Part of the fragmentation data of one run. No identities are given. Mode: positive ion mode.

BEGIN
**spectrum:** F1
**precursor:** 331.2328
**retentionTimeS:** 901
#mass/charge, rel. int.
79.0550, 47
89.0632, 48
91.0534, 42
143.0887, 44
178.1317, 48
187.1365, 47
250.9154, 41
271.2538, 42
290.2509, 94
329.2462, 100
END

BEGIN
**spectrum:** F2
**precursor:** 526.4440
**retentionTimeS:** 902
#mass/charge, rel. int.
104.1065, 47
133.0862, 54
184.0833, 22
327.2002, 100
328.2348, 29
496.8160, 20
509.3801, 40
509.4020, 92
523.5980, 46
524.3685, 62
END

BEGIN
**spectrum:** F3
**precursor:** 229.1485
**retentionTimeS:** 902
#mass/charge, rel. int.
95.0842, 30
109.1008, 100
123.0817, 19
152.9717, 25
159.1503, 21
165.0635, 19
165.0733, 22
177.9560, 19
200.0702, 20
212.2078, 21
END

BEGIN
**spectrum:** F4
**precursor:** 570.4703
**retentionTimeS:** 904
#mass/charge, rel. int.
89.0608, 40
133.0865, 38
177.1124, 18
221.1361, 18
265.1646, 12
283.1800, 11
371.2268, 100
372.2327, 15
553.4223, 29
570.4621, 65
END

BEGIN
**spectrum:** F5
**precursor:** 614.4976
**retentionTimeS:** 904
#mass/charge, rel. int.
89.0595, 27
121.0656, 8
133.0851, 10
134.0882, 8
177.1091, 14
337.2703, 7
338.2750, 7
415.2552, 100
416.2631, 10
597.4611, 21
END

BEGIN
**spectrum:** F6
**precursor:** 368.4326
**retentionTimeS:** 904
#mass/charge, rel. int.
93.0405, 2
106.0858, 2
141.0691, 3
149.1000, 2
185.1586, 2
187.1385, 2
240.0961, 2
259.2499, 2
329.1848, 3
368.4282, 100
END

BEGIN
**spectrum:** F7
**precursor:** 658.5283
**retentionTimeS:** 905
#mass/charge, rel. int.
89.0619, 100
133.0846, 32
177.1146, 27
199.1334, 50
227.1579, 21
459.2772, 51
459.2931, 37
489.8458, 18
641.4742, 48
656.4753, 20
END

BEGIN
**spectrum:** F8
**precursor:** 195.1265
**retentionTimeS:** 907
#mass/charge, rel. int.
91.0549, 5
107.0520, 10
107.0625, 4
122.1562, 4
135.0427, 100
135.0756, 4
136.0477, 12
136.0546, 9
139.0289, 5
150.0511, 5
END

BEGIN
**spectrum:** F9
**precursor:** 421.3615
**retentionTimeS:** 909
#mass/charge, rel. int.
111.0703, 20
127.1134, 59
140.0615, 21
149.0267, 100
167.0343, 63
195.1226, 23
239.1509, 71
255.2331, 24
419.2597, 28
419.2952, 26
END

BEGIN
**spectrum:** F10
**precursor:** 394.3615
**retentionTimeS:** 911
#mass/charge, rel. int.
89.0599, 11
107.0695, 4
133.0867, 26
151.0978, 4
177.1143, 5
195.1227, 100
195.1667, 2
196.1256, 10
196.1432, 2
375.3177, 2
END

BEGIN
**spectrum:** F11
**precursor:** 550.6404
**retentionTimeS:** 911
#mass/charge, rel. int.
89.0595, 17
95.0804, 14
107.0736, 12
184.0707, 17
193.0566, 12
265.1605, 18
296.3346, 19
298.3478, 100
299.3539, 29
324.1570, 12
END

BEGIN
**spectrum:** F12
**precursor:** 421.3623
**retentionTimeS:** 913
#mass/charge, rel. int.
97.1123, 22
113.0977, 23
127.1101, 100
149.0232, 91
179.0748, 23
179.0933, 23
364.0432, 22
403.0852, 28
419.2256, 26
419.2694, 37
END

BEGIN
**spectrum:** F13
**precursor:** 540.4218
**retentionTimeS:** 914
#mass/charge, rel. int.
89.0604, 28
133.0855, 51
199.1312, 51
283.1809, 40
327.0471, 50
327.2039, 93
328.0516, 30
355.1957, 37
495.3870, 100
538.3546, 25
END

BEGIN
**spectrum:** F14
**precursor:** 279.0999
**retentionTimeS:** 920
#mass/charge, rel. int.
77.0366, 6
128.0624, 6
129.0693, 6
149.0224, 100
171.0351, 11
173.0476, 11
183.0333, 8
201.0452, 14
219.0567, 45
220.0615, 7
END

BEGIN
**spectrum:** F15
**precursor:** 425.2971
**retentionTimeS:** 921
#mass/charge, rel. int.
87.0422, 18
133.0976, 26
149.0273, 100
167.0363, 38
168.0685, 17
169.0961, 17
197.0804, 17
269.9142, 18
282.9626, 16
359.1064, 22
END

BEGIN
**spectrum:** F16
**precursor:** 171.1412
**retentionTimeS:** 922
#mass/charge, rel. int.
93.0715, 86
117.1480, 32
117.1596, 50
128.0665, 68
133.0761, 96
141.0560, 100
145.8246, 43
END

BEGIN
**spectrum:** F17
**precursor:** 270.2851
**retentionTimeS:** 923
#mass/charge, rel. int.
133.0814, 6
141.0752, 10
155.1206, 6
158.1541, 100
159.1570, 13
175.1693, 6
224.1387, 6
241.9902, 6
250.9833, 7
254.1240, 10
END

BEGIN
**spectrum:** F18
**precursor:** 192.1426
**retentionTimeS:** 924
#mass/charge, rel. int.
77.0373, 9
90.0486, 15
105.0709, 100
107.0476, 56
108.9042, 22
133.0643, 96
134.0659, 15
135.0457, 41
152.0925, 8
192.1433, 17
END

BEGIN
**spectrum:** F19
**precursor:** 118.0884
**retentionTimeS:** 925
#mass/charge, rel. int.
80.9390, 11
86.0989, 26
87.1193, 13
92.0568, 9
118.0863, 100
END

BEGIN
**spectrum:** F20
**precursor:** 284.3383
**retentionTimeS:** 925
#mass/charge, rel. int.
91.0541, 63
123.1259, 53
136.0647, 71
147.0833, 94
148.9609, 75
153.0712, 62
155.0842, 100
197.1329, 65
262.9255, 57
282.1469, 90
END

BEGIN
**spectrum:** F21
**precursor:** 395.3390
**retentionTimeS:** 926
#mass/charge, rel. int.
89.0601, 20
133.0860, 31
149.0237, 17
155.0822, 20
195.1224, 100
199.1499, 26
293.2311, 15
377.3307, 15
393.2994, 28
393.3198, 22
END

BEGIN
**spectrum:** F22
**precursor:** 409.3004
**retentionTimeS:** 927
#mass/charge, rel. int.
89.0595, 32
107.0695, 3
133.0861, 24
151.0934, 7
177.1111, 15
195.1235, 100
195.1536, 4
196.1255, 8
343.1441, 4
363.3108, 8
END

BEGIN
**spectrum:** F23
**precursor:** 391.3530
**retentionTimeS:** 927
#mass/charge, rel. int.
106.9706, 8
130.0595, 9
147.1178, 9
149.0232, 100
167.0327, 39
189.1101, 11
251.0512, 9
292.2643, 9
357.1737, 12
373.2900, 9
END

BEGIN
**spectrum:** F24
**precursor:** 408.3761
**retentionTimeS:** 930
#mass/charge, rel. int.
89.0609, 13
133.0900, 5
134.0908, 2
151.0965, 5
177.1138, 5
195.1228, 100
195.1540, 6
196.1313, 6
265.1570, 2
406.3295, 2
END

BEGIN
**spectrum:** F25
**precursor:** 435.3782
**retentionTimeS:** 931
#mass/charge, rel. int.
133.0885, 11
193.0143, 100
194.0188, 28
195.1181, 15
211.0225, 44
239.1530, 23
305.1423, 65
307.1482, 15
323.1488, 25
421.3548, 17
END

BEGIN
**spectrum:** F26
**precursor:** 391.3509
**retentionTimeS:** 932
#mass/charge, rel. int.
89.0602, 7
133.0858, 8
149.0238, 100
150.0242, 11
150.0335, 16
167.0338, 10
195.1239, 34
208.1598, 5
386.9169, 5
389.2262, 6
END

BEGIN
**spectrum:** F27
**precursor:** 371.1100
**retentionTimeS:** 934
#mass/charge, rel. int.
268.9752, 86
285.0101, 58
285.0238, 35
299.0569, 42
355.0688, 100
368.4106, 37
368.4260, 98
369.2946, 71
369.3105, 40
369.4262, 83
END

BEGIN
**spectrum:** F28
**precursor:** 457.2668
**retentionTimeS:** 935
#mass/charge, rel. int.
315.1787, 16
316.1916, 6
345.1276, 5
363.2200, 6
387.0614, 7
387.0765, 5
423.1538, 7
423.1873, 7
425.1308, 8
457.2650, 100
END

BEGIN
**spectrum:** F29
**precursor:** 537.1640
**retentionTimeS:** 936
#mass/charge, rel. int.
223.0630, 41
266.1717, 33
299.0589, 52
299.0804, 27
312.3267, 22
327.0755, 24
327.2040, 64
359.0757, 25
479.2372, 33
523.4221, 100
END

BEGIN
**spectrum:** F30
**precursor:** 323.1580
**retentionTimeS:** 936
#mass/charge, rel. int.
165.0300, 46
175.1126, 51
193.0013, 49
193.0140, 100
219.0570, 58
223.1245, 51
264.1109, 49
279.0722, 60
305.1162, 49
305.1539, 71
END
